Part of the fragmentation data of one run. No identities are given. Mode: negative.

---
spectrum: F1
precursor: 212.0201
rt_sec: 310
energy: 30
ions:
- [156.011, 216]
- [148.112, 1000]
- [146.096, 518]
- [141.000, 311]
- [136.042, 238]
- [134.026, 48]
- [92.049, 307]

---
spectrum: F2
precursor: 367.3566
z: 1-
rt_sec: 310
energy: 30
ions:
- [367.357, 1000]
- [91.837, 13]

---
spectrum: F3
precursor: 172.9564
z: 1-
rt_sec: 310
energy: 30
ions:
- [172.956, 197]
- [154.946, 1000]

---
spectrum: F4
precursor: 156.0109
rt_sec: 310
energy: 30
ions:
- [156.011, 1000]
- [92.049, 509]
- [79.979, 30]
- [78.972, 15]

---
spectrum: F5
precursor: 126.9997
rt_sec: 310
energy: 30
ions:
- [85.660, 1000]

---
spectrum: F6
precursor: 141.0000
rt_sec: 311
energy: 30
ions:
- [103.400, 863]
- [84.664, 1000]
- [81.720, 889]
- [76.406, 983]
- [75.706, 882]

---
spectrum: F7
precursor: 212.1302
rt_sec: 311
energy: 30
ions:
- [156.011, 201]
- [148.112, 1000]
- [146.096, 430]
- [141.000, 320]
- [136.042, 209]
- [134.026, 62]
- [92.049, 307]

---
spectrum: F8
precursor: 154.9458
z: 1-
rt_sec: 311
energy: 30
ions:
- [154.946, 1000]
- [107.126, 7]
- [103.065, 7]
- [72.992, 16]

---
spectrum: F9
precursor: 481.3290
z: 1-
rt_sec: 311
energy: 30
ions:
- [391.232, 933]
- [259.417, 635]
- [203.057, 1000]
- [147.285, 691]
- [89.709, 712]
- [76.166, 731]

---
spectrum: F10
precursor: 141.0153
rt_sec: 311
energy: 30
ions:
- [128.111, 813]
- [78.565, 939]
- [71.098, 1000]

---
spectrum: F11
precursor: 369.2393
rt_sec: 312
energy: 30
ions:
- [363.230, 772]
- [211.203, 856]
- [203.049, 1000]
- [162.138, 718]

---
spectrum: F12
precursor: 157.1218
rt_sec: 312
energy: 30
ions:
- [157.122, 1000]
- [113.925, 511]
- [111.081, 29]
- [98.938, 144]
- [93.052, 99]
- [83.098, 23]
- [75.007, 38]

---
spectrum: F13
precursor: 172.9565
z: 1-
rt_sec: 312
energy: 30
ions:
- [172.956, 198]
- [154.946, 1000]
- [76.968, 21]

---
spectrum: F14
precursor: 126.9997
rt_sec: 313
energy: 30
ions:
- [107.561, 771]
- [100.935, 1000]
- [79.780, 845]

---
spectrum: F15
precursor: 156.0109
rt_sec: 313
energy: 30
ions:
- [156.011, 1000]
- [92.049, 474]
- [79.979, 36]
- [78.972, 19]

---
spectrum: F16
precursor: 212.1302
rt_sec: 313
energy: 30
ions:
- [156.011, 239]
- [148.112, 1000]
- [146.096, 494]
- [141.000, 359]
- [136.042, 217]
- [134.027, 52]
- [92.049, 306]

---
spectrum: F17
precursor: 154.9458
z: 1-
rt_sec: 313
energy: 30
ions:
- [154.946, 1000]
- [110.046, 8]
- [72.991, 32]

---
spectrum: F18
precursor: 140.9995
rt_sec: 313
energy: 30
ions:
- [132.549, 923]
- [122.472, 917]
- [119.169, 883]
- [103.468, 984]
- [88.835, 1000]

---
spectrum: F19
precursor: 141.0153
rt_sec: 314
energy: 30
ions:
- [108.787, 1000]

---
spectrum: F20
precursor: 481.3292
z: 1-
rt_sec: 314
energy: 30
ions:
- [203.060, 1000]
- [201.046, 801]
- [110.261, 855]
- [104.218, 836]
- [99.569, 831]
- [83.467, 790]

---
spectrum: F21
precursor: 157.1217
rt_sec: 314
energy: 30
ions:
- [157.122, 1000]
- [113.925, 523]
- [98.938, 148]
- [96.974, 29]
- [93.052, 103]
- [89.023, 22]
- [75.007, 46]

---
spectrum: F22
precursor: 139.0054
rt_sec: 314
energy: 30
ions:
- [139.005, 353]
- [108.794, 38]
- [101.354, 37]
- [96.958, 1000]

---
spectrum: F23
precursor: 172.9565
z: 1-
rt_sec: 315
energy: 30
ions:
- [172.956, 208]
- [154.946, 1000]

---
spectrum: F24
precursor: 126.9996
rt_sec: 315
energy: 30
ions:
- [88.086, 1000]

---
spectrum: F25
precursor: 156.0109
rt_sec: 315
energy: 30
ions:
- [156.011, 1000]
- [92.049, 521]
- [79.980, 21]
- [78.972, 11]

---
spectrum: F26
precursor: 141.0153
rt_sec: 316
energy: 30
ions:
- [136.864, 1000]
- [91.484, 877]
- [83.393, 867]

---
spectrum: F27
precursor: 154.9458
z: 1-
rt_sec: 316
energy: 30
ions:
- [154.946, 1000]
- [95.096, 10]
- [72.992, 29]

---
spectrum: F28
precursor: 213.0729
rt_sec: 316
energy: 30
ions:
- [213.077, 1000]
- [157.015, 14]
- [156.011, 6]
- [149.115, 96]
- [148.112, 9]
- [147.099, 52]
- [142.003, 20]
- [141.000, 16]
- [137.046, 9]
- [136.042, 13]
- [93.052, 17]
- [92.049, 16]

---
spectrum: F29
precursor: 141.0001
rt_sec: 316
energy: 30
ions:
- [106.652, 820]
- [90.927, 798]
- [85.142, 983]
- [76.078, 932]
- [70.996, 1000]

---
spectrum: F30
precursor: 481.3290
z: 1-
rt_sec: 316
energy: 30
ions:
- [444.681, 703]
- [391.230, 1000]
- [169.123, 668]
- [139.935, 659]

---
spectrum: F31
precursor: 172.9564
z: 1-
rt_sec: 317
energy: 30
ions:
- [172.956, 201]
- [154.946, 1000]
- [76.968, 22]

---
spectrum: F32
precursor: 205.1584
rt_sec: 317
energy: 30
ions:
- [205.159, 1000]
- [203.051, 19]
- [148.003, 18]

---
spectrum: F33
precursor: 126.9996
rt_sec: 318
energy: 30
ions:
- [107.118, 1000]
- [106.388, 869]
- [72.873, 857]

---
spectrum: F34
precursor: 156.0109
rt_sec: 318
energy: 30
ions:
- [156.011, 1000]
- [92.049, 487]
- [79.980, 37]
- [78.972, 37]

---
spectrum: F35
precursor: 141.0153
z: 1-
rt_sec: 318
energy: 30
ions:
- [137.670, 837]
- [132.134, 953]
- [127.630, 906]
- [113.040, 871]
- [91.238, 1000]
- [72.119, 820]

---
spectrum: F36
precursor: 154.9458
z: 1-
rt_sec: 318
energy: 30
ions:
- [154.946, 1000]
- [72.992, 15]

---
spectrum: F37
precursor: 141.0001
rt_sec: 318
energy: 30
ions:
- [112.048, 1000]
- [105.395, 960]

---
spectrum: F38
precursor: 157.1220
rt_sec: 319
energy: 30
ions:
- [157.122, 1000]
- [155.110, 26]
- [113.924, 573]
- [113.096, 32]
- [98.937, 133]
- [93.052, 95]
- [92.049, 24]
- [75.007, 41]

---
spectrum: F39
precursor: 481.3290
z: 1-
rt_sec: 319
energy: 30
ions:
- [236.022, 918]
- [139.022, 844]
- [99.983, 1000]
- [89.036, 870]

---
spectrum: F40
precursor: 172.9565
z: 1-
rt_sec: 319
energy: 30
ions:
- [172.956, 195]
- [154.946, 1000]

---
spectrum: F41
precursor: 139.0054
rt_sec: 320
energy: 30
ions:
- [139.006, 189]
- [135.707, 45]
- [99.079, 39]
- [96.959, 1000]

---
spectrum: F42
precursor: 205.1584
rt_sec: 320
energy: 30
ions:
- [205.159, 1000]
- [203.044, 18]

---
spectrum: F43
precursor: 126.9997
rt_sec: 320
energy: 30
ions:
- [115.895, 718]
- [103.384, 700]
- [96.951, 1000]
- [88.329, 787]

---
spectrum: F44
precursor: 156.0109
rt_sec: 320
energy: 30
ions:
- [156.011, 1000]
- [132.829, 11]
- [92.049, 429]
- [79.979, 18]
- [78.972, 22]
- [70.025, 9]

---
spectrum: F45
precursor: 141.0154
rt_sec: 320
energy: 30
ions:
- [124.289, 1000]
- [118.736, 996]
- [101.672, 944]
- [94.036, 831]

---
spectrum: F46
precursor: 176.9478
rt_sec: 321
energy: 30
ions:
- [176.948, 197]
- [158.938, 65]
- [156.942, 1000]
- [94.979, 89]

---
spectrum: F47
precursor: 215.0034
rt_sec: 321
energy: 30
ions:
- [196.993, 99]
- [172.957, 155]
- [159.010, 23]
- [154.946, 1000]
- [149.115, 326]
- [147.100, 139]
- [143.999, 69]
- [142.995, 28]
- [138.037, 35]
- [93.052, 37]
- [92.049, 37]

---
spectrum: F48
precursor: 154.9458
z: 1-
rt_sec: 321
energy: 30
ions:
- [154.946, 1000]
- [72.991, 20]

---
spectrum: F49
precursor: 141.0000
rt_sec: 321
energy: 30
ions:
- [106.894, 1000]
- [100.251, 877]
- [89.717, 864]
- [81.433, 867]
- [73.159, 834]

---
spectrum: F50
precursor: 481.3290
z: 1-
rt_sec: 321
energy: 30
ions:
- [391.234, 787]
- [305.326, 1000]
- [211.767, 740]
- [139.963, 729]
- [130.011, 681]
- [79.028, 629]

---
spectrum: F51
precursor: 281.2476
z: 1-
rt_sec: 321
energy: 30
ions:
- [281.248, 1000]
- [233.742, 8]

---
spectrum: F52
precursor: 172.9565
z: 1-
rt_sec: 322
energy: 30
ions:
- [172.956, 196]
- [154.946, 1000]
- [76.968, 22]

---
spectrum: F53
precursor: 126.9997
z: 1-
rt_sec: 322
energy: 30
ions:
- [120.629, 986]
- [92.940, 1000]
- [85.647, 960]

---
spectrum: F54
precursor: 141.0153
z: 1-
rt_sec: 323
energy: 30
ions:
- [120.148, 959]
- [85.412, 959]
- [75.377, 1000]

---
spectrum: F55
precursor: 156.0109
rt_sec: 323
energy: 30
ions:
- [156.011, 1000]
- [151.077, 10]
- [92.049, 465]
- [79.979, 40]
- [78.972, 16]

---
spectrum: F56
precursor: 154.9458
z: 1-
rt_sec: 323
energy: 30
ions:
- [154.946, 1000]
- [73.985, 10]
- [72.991, 45]

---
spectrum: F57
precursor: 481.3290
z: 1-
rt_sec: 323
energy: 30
ions:
- [391.234, 1000]
- [277.328, 602]
- [205.776, 710]
- [145.913, 548]
- [83.048, 771]
- [82.969, 508]

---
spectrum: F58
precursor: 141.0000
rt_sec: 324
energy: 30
ions:
- [126.889, 1000]

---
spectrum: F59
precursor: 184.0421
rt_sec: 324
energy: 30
ions:
- [184.042, 1000]
- [166.032, 114]
- [137.893, 15]
- [94.979, 55]
- [76.969, 78]

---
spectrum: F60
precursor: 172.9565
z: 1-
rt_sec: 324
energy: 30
ions:
- [172.956, 201]
- [154.946, 1000]

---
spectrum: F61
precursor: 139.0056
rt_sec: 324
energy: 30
ions:
- [139.005, 277]
- [127.263, 43]
- [96.958, 1000]
- [76.994, 33]

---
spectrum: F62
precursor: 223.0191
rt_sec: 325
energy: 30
ions:
- [183.401, 47]
- [149.297, 47]
- [141.015, 1000]
- [135.712, 48]

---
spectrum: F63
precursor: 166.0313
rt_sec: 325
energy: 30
ions:
- [142.744, 880]
- [139.972, 804]
- [134.431, 1000]

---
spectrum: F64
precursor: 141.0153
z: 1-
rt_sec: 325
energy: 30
ions:
- [120.736, 1000]

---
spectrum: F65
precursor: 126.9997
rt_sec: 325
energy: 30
ions:
- [112.146, 905]
- [86.103, 974]
- [86.003, 790]
- [83.012, 1000]

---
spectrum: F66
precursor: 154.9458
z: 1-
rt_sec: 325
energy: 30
ions:
- [154.946, 1000]
- [72.991, 21]

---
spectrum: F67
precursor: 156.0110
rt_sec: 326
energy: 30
ions:
- [156.011, 1000]
- [92.049, 458]
- [79.980, 30]
- [78.972, 20]

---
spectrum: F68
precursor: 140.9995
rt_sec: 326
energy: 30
ions:
- [115.934, 680]
- [102.089, 682]
- [93.929, 698]
- [88.089, 868]
- [81.990, 843]
- [72.066, 693]
- [70.938, 1000]

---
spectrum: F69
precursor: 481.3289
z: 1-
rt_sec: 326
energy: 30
ions:
- [391.225, 171]
- [304.202, 157]
- [83.049, 1000]
- [81.033, 209]

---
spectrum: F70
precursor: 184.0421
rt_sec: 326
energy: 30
ions:
- [184.042, 1000]
- [166.031, 98]
- [126.938, 13]
- [94.979, 30]
- [85.055, 12]
- [76.968, 31]

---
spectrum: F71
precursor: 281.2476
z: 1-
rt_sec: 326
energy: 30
ions:
- [281.247, 1000]
- [201.320, 18]

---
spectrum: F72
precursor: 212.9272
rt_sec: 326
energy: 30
ions:
- [157.014, 137]
- [156.011, 93]
- [149.115, 1000]
- [148.112, 80]
- [147.100, 495]
- [142.003, 210]
- [141.000, 135]
- [137.046, 103]
- [136.042, 135]
- [93.052, 204]
- [92.049, 157]

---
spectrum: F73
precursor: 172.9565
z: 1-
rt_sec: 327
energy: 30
ions:
- [172.956, 199]
- [154.946, 1000]
- [76.968, 22]

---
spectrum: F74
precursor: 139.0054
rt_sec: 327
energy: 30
ions:
- [139.006, 139]
- [127.674, 52]
- [96.959, 1000]
- [89.222, 58]
- [85.697, 51]

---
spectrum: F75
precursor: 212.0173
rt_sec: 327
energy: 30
ions:
- [156.011, 232]
- [148.112, 1000]
- [146.096, 505]
- [141.000, 368]
- [136.042, 239]
- [92.049, 294]

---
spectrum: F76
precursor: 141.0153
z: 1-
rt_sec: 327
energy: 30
ions:
- [70.685, 1000]

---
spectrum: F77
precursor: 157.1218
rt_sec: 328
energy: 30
ions:
- [157.122, 1000]
- [113.925, 492]
- [113.096, 32]
- [98.938, 127]
- [96.975, 29]
- [93.052, 57]
- [92.050, 26]
- [75.007, 122]

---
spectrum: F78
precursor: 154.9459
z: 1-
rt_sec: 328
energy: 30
ions:
- [154.946, 1000]
- [72.991, 39]

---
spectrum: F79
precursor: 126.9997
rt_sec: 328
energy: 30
ions:
- [126.903, 1000]
- [125.702, 181]

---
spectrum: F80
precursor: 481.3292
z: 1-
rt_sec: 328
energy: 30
ions:
- [391.233, 137]
- [347.732, 106]
- [277.880, 94]
- [249.897, 94]
- [206.032, 109]
- [119.024, 92]
- [83.049, 1000]
- [81.033, 91]
- [75.083, 91]

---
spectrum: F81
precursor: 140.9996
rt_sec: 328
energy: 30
ions:
- [117.001, 1000]
- [93.366, 800]
- [88.401, 728]
- [76.750, 877]
- [71.461, 727]

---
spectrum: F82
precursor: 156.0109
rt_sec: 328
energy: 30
ions:
- [156.011, 1000]
- [92.049, 489]
- [79.980, 21]
- [78.972, 12]

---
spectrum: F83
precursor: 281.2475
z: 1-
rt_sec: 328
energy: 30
ions:
- [281.248, 1000]
- [149.164, 8]

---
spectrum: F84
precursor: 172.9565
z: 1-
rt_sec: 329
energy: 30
ions:
- [172.956, 197]
- [154.946, 1000]

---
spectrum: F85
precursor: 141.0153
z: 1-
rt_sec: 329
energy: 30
ions:
- [91.217, 840]
- [84.766, 1000]

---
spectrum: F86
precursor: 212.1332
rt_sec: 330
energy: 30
ions:
- [197.959, 63]
- [156.011, 221]
- [148.112, 1000]
- [146.096, 440]
- [141.000, 347]
- [136.042, 188]
- [134.026, 56]
- [92.049, 311]

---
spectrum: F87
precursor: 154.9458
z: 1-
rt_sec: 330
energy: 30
ions:
- [154.946, 1000]
- [112.084, 10]
- [84.750, 11]
- [72.991, 22]
- [72.684, 11]

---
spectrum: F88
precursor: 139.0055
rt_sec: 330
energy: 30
ions:
- [139.005, 245]
- [96.959, 1000]
- [91.060, 36]
- [84.337, 34]
- [75.509, 34]

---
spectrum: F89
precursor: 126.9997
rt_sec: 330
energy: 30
ions:
- [118.320, 965]
- [114.521, 1000]
- [85.172, 960]

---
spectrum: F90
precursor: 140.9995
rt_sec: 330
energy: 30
ions:
- [123.784, 989]
- [92.315, 1000]
- [78.584, 963]

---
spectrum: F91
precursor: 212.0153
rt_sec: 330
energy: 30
ions:
- [197.082, 78]
- [156.011, 233]
- [148.112, 1000]
- [146.096, 515]
- [141.000, 295]
- [136.042, 220]
- [134.027, 65]
- [92.049, 356]

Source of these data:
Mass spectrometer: Thermo Q Exactive Plus Orbitrap
Sample: method: CSH, negative mode; run type: pooled QC; material: Jejunum
Dataset: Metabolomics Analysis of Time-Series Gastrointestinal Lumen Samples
